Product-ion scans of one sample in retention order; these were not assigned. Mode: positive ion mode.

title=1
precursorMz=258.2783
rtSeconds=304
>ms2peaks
(97.1127 53)
(113.9644 155)
(123.0785 169)
(141.0853 109)
(157.1300 200)
(181.0846 183)
(193.1937 183)
(211.2066 193)
(213.0974 148)
(223.1348 204)
(225.1465 218)
(238.0699 183)
(239.1970 183)
(240.2065 176)
(241.1070 169)
(256.1673 250)
(258.2791 999)

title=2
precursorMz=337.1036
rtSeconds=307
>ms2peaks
(93.0710 394)
(119.0865 563)
(123.1094 324)
(125.1026 394)
(136.1655 317)
(141.1702 345)
(165.1006 549)
(173.0957 373)
(214.1201 317)
(239.2584 359)
(247.2263 352)
(270.9797 485)
(285.1422 394)
(291.1974 450)
(303.1604 366)
(316.1662 338)
(317.2806 317)
(320.2834 359)
(321.1681 289)
(335.1963 401)
(335.3055 373)
(337.1015 999)

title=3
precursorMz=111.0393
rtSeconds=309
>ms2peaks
(88.0264 183)
(96.0207 320)
(99.0085 999)
(100.0338 496)
(105.0134 340)

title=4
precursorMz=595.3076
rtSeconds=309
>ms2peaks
(103.0728 302)
(123.0764 257)
(125.1004 262)
(170.1322 356)
(213.1207 425)
(213.1758 317)
(230.2617 262)
(242.1485 252)
(248.1651 336)
(256.8678 252)
(259.1606 267)
(279.1397 277)
(323.2111 321)
(365.1622 277)
(407.2214 346)
(411.1382 252)
(419.2435 366)
(427.2759 356)
(541.6362 267)
(560.3099 257)
(561.2703 341)
(595.3053 999)

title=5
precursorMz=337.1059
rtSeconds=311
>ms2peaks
(124.1096 477)
(125.0982 343)
(136.0515 447)
(138.0487 328)
(140.0694 492)
(164.0627 365)
(189.1444 522)
(199.1486 283)
(227.0689 343)
(231.0493 395)
(235.0461 320)
(247.0827 328)
(256.1069 410)
(259.0294 447)
(262.1389 418)
(282.2137 343)
(283.0793 320)
(297.9462 306)
(326.1376 283)
(327.7120 336)
(335.2110 656)
(337.1096 999)

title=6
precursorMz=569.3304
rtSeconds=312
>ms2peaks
(125.0226 183)
(153.0896 144)
(169.0863 175)
(181.1221 307)
(217.1415 166)
(219.7801 141)
(225.1259 149)
(230.2493 183)
(240.0988 144)
(263.1732 152)
(266.0966 144)
(289.2164 166)
(309.2517 211)
(339.2596 194)
(367.2393 172)
(372.8953 144)
(401.2319 144)
(493.2056 146)
(498.2781 191)
(518.5013 160)
(567.3214 284)
(569.3342 999)

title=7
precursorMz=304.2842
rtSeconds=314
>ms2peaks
(163.0736 589)
(164.9295 602)
(213.1351 525)
(219.0262 820)
(219.9480 512)
(220.9338 589)
(235.0857 679)
(263.0602 589)
(263.1215 666)
(284.1305 794)
(285.1534 999)
(286.1446 769)

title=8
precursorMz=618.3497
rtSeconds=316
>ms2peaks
(79.0517 232)
(131.0870 201)
(189.1114 300)
(191.1068 334)
(217.0417 228)
(225.1138 235)
(227.1255 999)
(287.1979 247)
(302.2990 285)
(333.2010 201)
(333.2264 304)
(386.2331 315)
(397.2211 304)
(413.2183 623)
(413.2567 216)
(413.2971 292)
(482.7188 198)
(515.0933 213)
(583.3251 399)
(601.3332 285)
(615.7606 216)
(618.3562 270)

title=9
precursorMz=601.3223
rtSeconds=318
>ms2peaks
(123.0808 375)
(133.1000 299)
(135.0844 299)
(143.0306 314)
(143.1138 299)
(183.1100 284)
(185.1359 299)
(189.1143 284)
(192.0921 330)
(196.1414 340)
(223.0636 289)
(225.1080 360)
(229.1165 325)
(229.2007 350)
(281.1194 390)
(285.1703 325)
(315.2374 304)
(395.2004 426)
(551.3127 304)
(585.3398 314)
(598.3282 999)
(599.3231 862)

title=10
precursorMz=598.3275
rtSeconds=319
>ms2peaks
(83.0915 594)
(121.1017 660)
(123.0456 547)
(125.0982 537)
(129.0919 500)
(179.1052 565)
(184.1338 603)
(189.1089 528)
(193.1185 500)
(201.1229 688)
(211.0970 688)
(213.0743 500)
(227.1169 547)
(257.1803 556)
(307.8480 801)
(341.1554 641)
(411.2754 848)
(415.2439 518)
(546.2728 509)
(581.3021 622)
(595.3433 999)
(598.3351 858)

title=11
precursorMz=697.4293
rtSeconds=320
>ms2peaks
(119.0909 332)
(156.0132 166)
(165.1237 153)
(192.1142 223)
(230.0865 166)
(230.1589 179)
(243.1178 207)
(259.2055 153)
(288.2099 153)
(333.2014 169)
(349.1661 182)
(391.3253 160)
(467.9791 201)
(509.3287 223)
(521.3038 153)
(545.8362 160)
(581.1823 160)
(593.0462 175)
(632.3378 163)
(695.4400 160)
(695.7707 163)
(697.4301 999)

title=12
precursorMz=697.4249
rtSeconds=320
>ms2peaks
(89.0571 283)
(95.0861 355)
(109.0650 312)
(139.1135 312)
(157.0828 264)
(157.1052 360)
(165.1212 255)
(184.0744 269)
(193.1295 312)
(203.0729 255)
(283.1497 476)
(299.1932 264)
(315.1281 298)
(386.2023 283)
(422.2285 322)
(507.1435 264)
(546.1566 264)
(610.1211 303)
(680.3669 274)
(695.3853 336)
(695.4771 327)
(697.4297 999)

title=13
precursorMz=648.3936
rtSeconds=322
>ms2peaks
(125.0627 167)
(145.0348 208)
(155.1132 182)
(165.0906 156)
(178.0612 165)
(213.1063 162)
(220.1488 208)
(223.1706 179)
(227.1439 199)
(231.1531 191)
(281.1862 156)
(341.6808 191)
(353.2382 173)
(355.0675 156)
(377.1897 179)
(394.3080 165)
(425.1995 162)
(437.1946 999)
(438.1994 251)
(536.3198 182)
(612.3949 162)
(616.7387 156)

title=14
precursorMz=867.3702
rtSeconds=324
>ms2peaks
(120.0932 142)
(161.0997 133)
(181.1276 138)
(212.2163 128)
(213.1585 154)
(260.0961 145)
(268.2701 133)
(277.1738 133)
(291.2486 126)
(435.1982 152)
(437.1946 349)
(449.2891 138)
(452.2690 145)
(452.2924 128)
(453.1684 999)
(453.7893 147)
(454.1702 418)
(455.1823 230)
(524.1845 150)
(583.0483 135)
(661.3627 202)
(865.5193 159)

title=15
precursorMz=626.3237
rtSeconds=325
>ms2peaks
(140.0719 896)
(151.1111 838)
(154.0751 631)
(159.1150 850)
(163.1093 563)
(223.1350 792)
(225.1618 631)
(337.0956 712)
(339.2159 574)
(347.1816 563)
(359.2490 574)
(401.8479 608)
(433.2429 677)
(435.2438 608)
(437.2141 551)
(470.3604 597)
(574.2875 999)
(592.2914 873)
(611.3544 563)
(624.3004 563)
(624.3500 563)
(626.3248 792)

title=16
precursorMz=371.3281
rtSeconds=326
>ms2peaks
(79.0571 441)
(84.0255 411)
(119.0844 323)
(127.1119 367)
(157.0903 404)
(175.1105 397)
(195.1405 404)
(211.1317 301)
(235.2719 345)
(236.1661 353)
(247.0922 287)
(255.2012 353)
(268.2628 933)
(268.2983 287)
(269.2700 389)
(309.2138 375)
(335.2658 492)
(337.2489 514)
(342.0851 500)
(353.2343 536)
(362.1750 529)
(371.3317 999)

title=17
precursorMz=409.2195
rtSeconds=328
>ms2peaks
(119.0823 318)
(161.1375 301)
(177.1128 250)
(181.0848 318)
(183.1424 244)
(201.1427 255)
(209.0858 414)
(257.0337 238)
(281.1362 324)
(284.1676 307)
(288.1390 312)
(294.0542 261)
(317.0544 238)
(327.2301 324)
(334.6727 301)
(340.2904 346)
(363.3109 340)
(378.1191 397)
(390.0483 278)
(394.1935 335)
(407.2778 278)
(409.2191 999)

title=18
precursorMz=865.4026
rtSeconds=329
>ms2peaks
(87.1019 182)
(99.0858 163)
(139.0527 152)
(174.0835 184)
(181.1223 147)
(217.1050 548)
(243.1273 158)
(259.1225 144)
(275.1204 208)
(303.2094 150)
(351.2199 150)
(363.2164 176)
(389.1820 259)
(405.1306 160)
(434.2044 200)
(504.1445 168)
(561.2710 160)
(561.3463 168)
(583.3463 163)
(828.5068 155)
(849.5124 166)
(865.4113 999)

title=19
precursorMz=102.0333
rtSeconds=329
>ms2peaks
(79.0198 538)
(88.0216 999)
(90.0241 615)
(97.0287 760)

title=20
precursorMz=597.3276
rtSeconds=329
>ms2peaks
(99.0779 282)
(172.1427 451)
(177.0838 304)
(177.1314 326)
(183.1183 353)
(192.8204 320)
(225.0754 315)
(287.0469 331)
(341.1263 337)
(353.2196 299)
(381.3191 288)
(395.2166 315)
(439.2804 304)
(440.2976 331)
(443.2308 315)
(452.1733 407)
(477.2191 310)
(519.7022 353)
(562.4302 315)
(585.8120 293)
(595.3544 657)
(597.3237 999)

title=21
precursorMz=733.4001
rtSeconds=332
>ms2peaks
(97.0639 985)
(137.1347 720)
(149.0945 852)
(215.0785 793)
(217.1476 925)
(233.1120 852)
(251.1116 764)
(341.2805 823)
(434.2657 705)
(471.1715 911)
(471.2579 838)
(473.2970 808)
(503.2922 911)
(510.1883 793)
(517.3121 823)
(545.3165 734)
(575.9039 985)
(593.3275 764)
(637.7989 999)
(651.2031 720)
(666.8035 999)
(725.3442 734)

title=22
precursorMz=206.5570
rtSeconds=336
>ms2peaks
(105.0327 999)
(106.0406 131)
(160.9930 313)
(161.0896 110)
(163.0357 78)
(179.0004 179)
(181.0019 167)
(186.0459 155)
(195.0434 188)
(197.0135 125)
(204.0538 143)

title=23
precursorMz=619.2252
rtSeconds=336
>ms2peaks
(149.0588 254)
(179.0021 214)
(179.1505 183)
(185.0494 171)
(205.0210 200)
(213.1121 171)
(215.0172 211)
(226.9731 234)
(227.1229 285)
(249.1778 208)
(267.0550 220)
(269.1537 180)
(289.1455 171)
(337.1120 263)
(371.0816 180)
(426.2659 171)
(453.2474 205)
(461.1792 177)
(462.2514 197)
(469.0474 460)
(617.3177 260)
(619.2206 999)

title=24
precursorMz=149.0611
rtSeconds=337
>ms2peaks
(81.0296 10)
(82.9014 7)
(105.0343 137)
(106.0369 15)
(115.9896 8)
(116.9701 8)
(134.9805 10)
(137.0719 6)
(149.0604 999)

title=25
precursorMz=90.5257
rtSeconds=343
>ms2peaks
(79.0155 439)
(88.0240 999)

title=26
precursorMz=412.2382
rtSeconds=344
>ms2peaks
(95.0841 760)
(104.1047 534)
(111.0798 563)
(119.0931 506)
(139.0760 914)
(211.1027 689)
(233.1877 746)
(251.1271 619)
(282.9624 704)
(301.1771 774)
(307.0045 675)
(345.1657 731)
(355.2098 591)
(363.7240 746)
(375.2909 521)
(393.2664 704)
(394.3039 534)
(397.2503 619)
(401.2104 788)
(403.7270 999)
(410.2681 619)
(412.2346 816)

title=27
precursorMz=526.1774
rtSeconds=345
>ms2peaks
(125.0005 830)
(134.1043 788)
(177.1340 858)
(183.0994 788)
(183.1425 844)
(185.0062 816)
(227.1319 872)
(233.1908 802)
(243.1830 900)
(263.1346 802)
(276.1950 858)
(301.2118 788)
(313.1797 802)
(325.1083 942)
(339.2452 802)
(382.8189 830)
(405.1384 900)
(420.1846 844)
(423.2300 886)
(489.2802 971)
(493.3517 999)
(526.1765 971)

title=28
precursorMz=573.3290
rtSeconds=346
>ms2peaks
(109.1024 400)
(118.0843 553)
(121.0646 423)
(151.0745 599)
(171.1087 415)
(193.1020 407)
(205.0808 392)
(243.1582 469)
(245.1275 407)
(261.1263 469)
(262.1488 530)
(269.1505 476)
(280.8930 453)
(291.0688 522)
(313.2756 999)
(323.1470 392)
(325.1513 546)
(347.2150 384)
(367.2776 438)
(373.3180 461)
(402.2306 507)
(415.2319 484)

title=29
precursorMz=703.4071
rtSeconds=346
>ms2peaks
(99.0818 331)
(125.0983 310)
(143.1044 342)
(148.0912 300)
(162.0574 352)
(175.1263 316)
(189.1144 305)
(211.1086 393)
(231.2037 336)
(264.1773 290)
(266.0741 326)
(301.1669 373)
(348.1862 409)
(383.2352 295)
(405.2304 575)
(409.2099 352)
(442.6574 383)
(539.3212 419)
(566.9603 295)
(640.4372 331)
(688.3344 383)
(701.3663 999)

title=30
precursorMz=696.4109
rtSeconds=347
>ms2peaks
(117.0583 464)
(151.1160 543)
(173.1039 448)
(189.1254 464)
(192.1529 503)
(195.1739 503)
(203.1665 472)
(270.1528 456)
(276.1686 503)
(281.1363 425)
(298.1284 425)
(299.1900 464)
(355.2841 582)
(377.2269 661)
(379.1947 464)
(424.2081 464)
(445.2132 448)
(495.2788 440)
(509.3264 472)
(595.2998 472)
(680.3934 999)
(680.9068 590)

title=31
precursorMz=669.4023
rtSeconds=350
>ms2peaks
(98.1047 554)
(125.0583 453)
(151.1135 470)
(163.0662 546)
(167.1124 613)
(194.1365 470)
(211.1346 470)
(213.1527 487)
(227.1349 479)
(232.0750 487)
(259.1639 445)
(319.0966 445)
(367.2128 495)
(427.1159 554)
(443.2222 512)
(447.2491 470)
(479.2708 453)
(495.3406 588)
(574.2875 571)
(666.3105 546)
(667.3063 571)
(667.3749 999)

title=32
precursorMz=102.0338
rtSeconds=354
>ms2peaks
(79.0148 263)
(83.0480 278)
(88.0246 328)
(97.0297 999)

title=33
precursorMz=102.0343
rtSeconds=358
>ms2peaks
(86.8035 166)
(90.5246 999)
(97.5188 291)
(97.5620 115)
(97.6739 156)
(99.0007 55)

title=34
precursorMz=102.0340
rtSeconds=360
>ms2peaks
(88.0220 999)
(97.0286 487)
(100.0339 521)

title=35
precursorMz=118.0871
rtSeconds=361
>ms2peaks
(98.9551 227)
(118.0871 999)

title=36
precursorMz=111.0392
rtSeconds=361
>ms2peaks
(79.0253 999)
(87.1130 145)
(100.0179 478)
(100.0338 898)

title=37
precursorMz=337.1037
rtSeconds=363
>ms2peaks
(142.9498 79)
(158.0735 264)
(159.9964 107)
(238.0824 219)
(249.1966 292)
(259.9710 236)
(273.2163 241)
(281.1362 281)
(298.1797 326)
(325.1656 314)
(326.1378 382)
(330.2397 180)
(335.1857 303)
(335.2184 174)
(335.2585 208)
(337.1033 999)

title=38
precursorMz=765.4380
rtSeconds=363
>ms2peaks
(90.0486 653)
(140.0648 663)
(165.0880 509)
(175.0710 605)
(209.0714 480)
(209.1519 577)
(225.1469 567)
(279.2129 577)
(289.1861 596)
(293.1345 509)
(299.2036 509)
(327.2589 547)
(385.2146 615)
(412.9098 490)
(511.2077 528)
(671.3487 577)
(681.2903 519)
(763.3661 874)
(763.4092 596)
(763.4747 999)
(763.8770 547)
(765.4444 596)

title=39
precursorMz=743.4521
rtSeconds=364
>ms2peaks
(115.0366 464)
(153.0527 571)
(171.1008 999)
(181.1195 490)
(199.1550 589)
(215.1017 464)
(227.1293 544)
(229.8121 455)
(245.1305 518)
(261.1872 473)
(295.1494 544)
(333.2340 455)
(361.1806 482)
(370.2321 500)
(397.2218 687)
(399.2272 820)
(408.2010 535)
(463.7697 544)
(478.2832 482)
(537.3359 580)
(683.3933 518)
(724.2998 500)

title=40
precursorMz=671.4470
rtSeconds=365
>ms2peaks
(151.0718 366)
(155.0982 398)
(223.1258 385)
(227.1295 379)
(238.0914 379)
(271.1695 431)
(279.1262 366)
(281.8363 450)
(299.1586 470)
(337.1864 385)
(367.2353 490)
(384.2004 470)
(481.3266 385)
(502.3374 405)
(515.5132 450)
(609.3351 398)
(633.3875 470)
(653.3774 366)
(653.4225 411)
(665.3607 385)
(669.3735 444)
(671.4440 999)

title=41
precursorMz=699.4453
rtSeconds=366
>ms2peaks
(191.1481 344)
(201.0776 276)
(204.1251 251)
(217.1765 246)
(227.2125 344)
(261.1548 276)
(262.0326 330)
(265.2637 280)
(279.1595 300)
(282.1468 261)
(302.1851 256)
(331.1576 295)
(371.9283 305)
(383.2463 256)
(397.2261 256)
(414.2354 295)
(453.2680 280)
(523.3377 315)
(552.7638 290)
(585.1086 280)
(697.4334 340)
(699.4461 999)

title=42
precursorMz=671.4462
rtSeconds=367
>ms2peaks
(167.0478 158)
(226.1383 172)
(235.1286 123)
(251.1807 137)
(269.0396 125)
(283.2054 142)
(311.2898 125)
(315.1881 142)
(325.2122 195)
(328.9081 121)
(339.2451 130)
(409.2581 118)
(416.0667 130)
(427.2885 135)
(461.2646 130)
(511.3465 237)
(550.2574 128)
(612.1115 125)
(625.2643 130)
(653.3809 144)
(669.4422 139)
(671.4521 999)

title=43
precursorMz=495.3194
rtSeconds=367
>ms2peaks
(125.0960 729)
(128.1135 770)
(135.0867 783)
(149.0969 608)
(163.1068 837)
(168.0411 716)
(183.1021 702)
(184.0723 783)
(186.8222 999)
(205.1947 783)
(225.0485 608)
(225.1081 689)
(227.1169 689)
(231.0585 864)
(242.1301 770)
(249.1056 743)
(293.1719 797)
(343.1154 689)
(364.6877 635)
(384.2086 702)
(412.2153 864)
(459.3112 702)

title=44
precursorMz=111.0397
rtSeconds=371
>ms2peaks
(79.0182 999)
(88.0264 274)
(100.0298 701)

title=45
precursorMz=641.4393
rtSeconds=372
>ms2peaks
(109.0982 314)
(133.0863 343)
(134.1065 299)
(137.1327 545)
(161.0945 483)
(167.1042 309)
(177.1392 299)
(226.0993 396)
(226.1352 299)
(243.1301 304)
(334.2835 420)
(335.1928 309)
(418.3241 357)
(421.2689 449)
(430.2067 333)
(433.3047 328)
(496.3193 434)
(605.4194 999)
(606.4122 314)
(623.4172 840)
(624.4269 734)
(639.3834 381)

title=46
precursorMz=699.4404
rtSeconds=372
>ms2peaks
(129.0918 83)
(173.0932 95)
(247.1654 87)
(267.1548 90)
(291.1263 99)
(323.2254 96)
(368.1122 101)
(387.1717 82)
(431.3124 93)
(451.3193 82)
(489.2710 83)
(509.3593 77)
(525.3455 117)
(612.3670 79)
(646.4374 77)
(681.4286 124)
(682.4403 140)
(685.3330 93)
(697.3235 85)
(697.4264 85)
(697.6175 80)
(699.4404 999)

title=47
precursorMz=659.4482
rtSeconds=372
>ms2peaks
(107.0865 304)
(121.0645 358)
(125.0960 358)
(137.1327 999)
(141.0900 548)
(167.1017 333)
(189.1252 842)
(199.1542 426)
(215.1454 318)
(219.1793 358)
(221.2147 377)
(227.1617 397)
(228.1396 323)
(229.1586 348)
(241.1562 553)
(244.0143 348)
(357.2357 299)
(401.2661 362)
(435.3223 387)
(605.4195 328)
(623.4316 975)
(624.4248 495)

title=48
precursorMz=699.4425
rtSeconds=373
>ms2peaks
(127.0760 223)
(140.0624 205)
(182.1215 284)
(223.1319 230)
(229.1586 198)
(243.1085 194)
(259.1094 201)
(261.1036 219)
(273.2163 194)
(279.1630 212)
(331.1832 194)
(381.2062 270)
(397.2859 241)
(413.2485 216)
(449.2945 208)
(458.3189 198)
(511.3442 244)
(526.7681 208)
(614.0803 270)
(672.3843 230)
(697.4169 291)
(699.4348 999)

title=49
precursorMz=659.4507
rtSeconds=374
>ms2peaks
(96.0773 545)
(101.0684 416)
(136.0821 409)
(205.0266 590)
(209.1001 507)
(215.1454 477)
(223.1082 454)
(267.1809 439)
(304.2068 462)
(348.2058 454)
(357.2133 492)
(411.2793 447)
(451.3182 431)
(454.3568 454)
(457.1407 424)
(477.3055 439)
(479.3315 545)
(495.3315 416)
(615.1152 431)
(642.3871 507)
(643.4404 439)
(657.4263 999)

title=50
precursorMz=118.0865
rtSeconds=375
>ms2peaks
(118.0869 999)

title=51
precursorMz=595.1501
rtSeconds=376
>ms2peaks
(93.0730 150)
(121.1105 160)
(193.0499 145)
(234.1572 163)
(240.0989 145)
(265.1895 165)
(279.1432 237)
(280.1384 258)
(281.1895 214)
(315.1811 178)
(333.2523 204)
(385.0919 191)
(469.2186 165)
(481.3185 160)
(487.2901 163)
(529.7428 163)
(574.4351 199)
(577.1357 999)
(578.1375 338)
(579.1352 287)
(579.2107 160)
(593.3233 157)

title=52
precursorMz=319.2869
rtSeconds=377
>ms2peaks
(89.0590 749)
(152.1490 970)
(160.0970 558)
(204.9982 588)
(212.0281 456)
(231.1129 617)
(245.0434 397)
(264.0964 941)
(267.1582 691)
(268.2185 88)
(279.0535 735)
(281.2962 573)
(282.0770 250)
(282.3185 367)
(286.1179 558)
(287.1613 999)
(298.1763 588)
(300.1741 176)
(310.7534 617)
(311.7564 176)
(312.1813 367)
(317.2050 676)

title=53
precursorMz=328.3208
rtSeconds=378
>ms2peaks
(93.0654 72)
(97.0991 98)
(100.0816 111)
(104.0683 83)
(104.0865 118)
(123.1184 89)
(135.1145 70)
(149.1382 75)
(209.0600 98)
(280.2957 69)
(281.3134 75)
(283.1766 78)
(290.2758 87)
(292.2956 146)
(293.3014 100)
(305.0988 75)
(308.0645 101)
(310.3127 999)
(310.8411 73)
(311.3117 168)
(326.3282 78)
(328.3239 721)

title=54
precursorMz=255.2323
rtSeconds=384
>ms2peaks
(85.0638 678)
(85.1170 928)
(111.0798 476)
(115.0751 511)
(121.1040 559)
(125.1072 892)
(126.0362 595)
(129.0558 749)
(139.1136 678)
(143.0807 535)
(149.1309 488)
(150.1377 511)
(163.1551 785)
(167.1483 500)
(171.1426 678)
(205.1748 547)
(218.1976 606)
(219.2281 809)
(235.7570 559)
(237.2179 583)
(239.1205 440)
(255.2350 999)

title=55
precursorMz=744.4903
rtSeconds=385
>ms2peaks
(84.0748 347)
(103.0749 321)
(117.0906 316)
(121.0624 367)
(133.0847 912)
(140.0697 316)
(146.0973 408)
(166.0858 311)
(177.1094 525)
(227.1303 433)
(248.2123 341)
(330.3374 296)
(375.1409 301)
(415.2320 301)
(449.2990 331)
(664.3161 352)
(703.3900 301)
(727.4282 316)
(737.4730 398)
(737.8617 321)
(742.5200 372)
(744.4958 999)

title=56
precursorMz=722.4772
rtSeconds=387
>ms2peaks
(125.0960 267)
(133.0860 345)
(163.1118 333)
(166.0870 280)
(171.1087 358)
(177.1356 489)
(243.0961 292)
(245.1959 300)
(246.2274 275)
(248.1339 288)
(251.1146 296)
(284.3292 267)
(439.2759 263)
(653.3909 345)
(713.9614 423)
(714.4467 263)
(716.9570 267)
(718.5367 411)
(719.5402 296)
(720.5815 267)
(720.8159 300)
(722.4754 999)

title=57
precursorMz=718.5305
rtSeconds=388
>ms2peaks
(89.0602 322)
(101.0645 241)
(121.0995 237)
(133.0657 288)
(156.0704 229)
(173.1299 245)
(177.1604 271)
(179.1132 275)
(185.9619 233)
(229.1617 224)
(264.9856 220)
(284.3345 381)
(363.2086 224)
(370.1902 220)
(375.2139 250)
(415.2335 233)
(455.3744 296)
(505.2964 419)
(566.3496 220)
(655.3589 313)
(683.5390 245)
(718.5250 999)

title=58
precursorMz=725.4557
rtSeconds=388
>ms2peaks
(95.0880 402)
(102.0682 346)
(127.0783 289)
(156.1027 341)
(169.1303 298)
(188.1097 312)
(227.1319 294)
(243.2108 279)
(284.3304 705)
(317.2420 298)
(331.7407 289)
(379.2642 265)
(407.2096 298)
(582.8849 317)
(631.8881 289)
(640.3766 284)
(713.9687 265)
(715.4779 265)
(716.4247 322)
(722.4763 999)
(722.9622 270)
(725.4640 265)

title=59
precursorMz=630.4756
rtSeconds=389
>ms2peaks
(89.0590 381)
(95.0841 233)
(109.1003 206)
(119.0909 283)
(133.0891 354)
(155.1058 219)
(177.1133 452)
(189.0952 203)
(244.1511 209)
(269.1505 240)
(289.2537 243)
(295.1494 209)
(353.2567 243)
(357.3524 213)
(403.3276 213)
(578.1862 257)
(595.8719 206)
(613.4539 243)
(614.4614 324)
(627.3587 209)
(627.4185 243)
(630.4847 999)

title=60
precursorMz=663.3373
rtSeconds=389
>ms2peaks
(85.1023 96)
(107.0853 108)
(118.0929 110)
(133.0863 143)
(205.1291 101)
(217.1592 130)
(249.0648 115)
(301.1530 120)
(307.1578 111)
(317.1641 108)
(334.2037 97)
(340.1647 111)
(381.2024 99)
(385.1950 99)
(457.3917 111)
(503.3097 120)
(538.0890 101)
(543.3818 205)
(545.3887 108)
(601.1000 104)
(659.9216 96)
(663.3314 999)

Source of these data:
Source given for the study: Homo sapiens
MS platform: maXis
Preparation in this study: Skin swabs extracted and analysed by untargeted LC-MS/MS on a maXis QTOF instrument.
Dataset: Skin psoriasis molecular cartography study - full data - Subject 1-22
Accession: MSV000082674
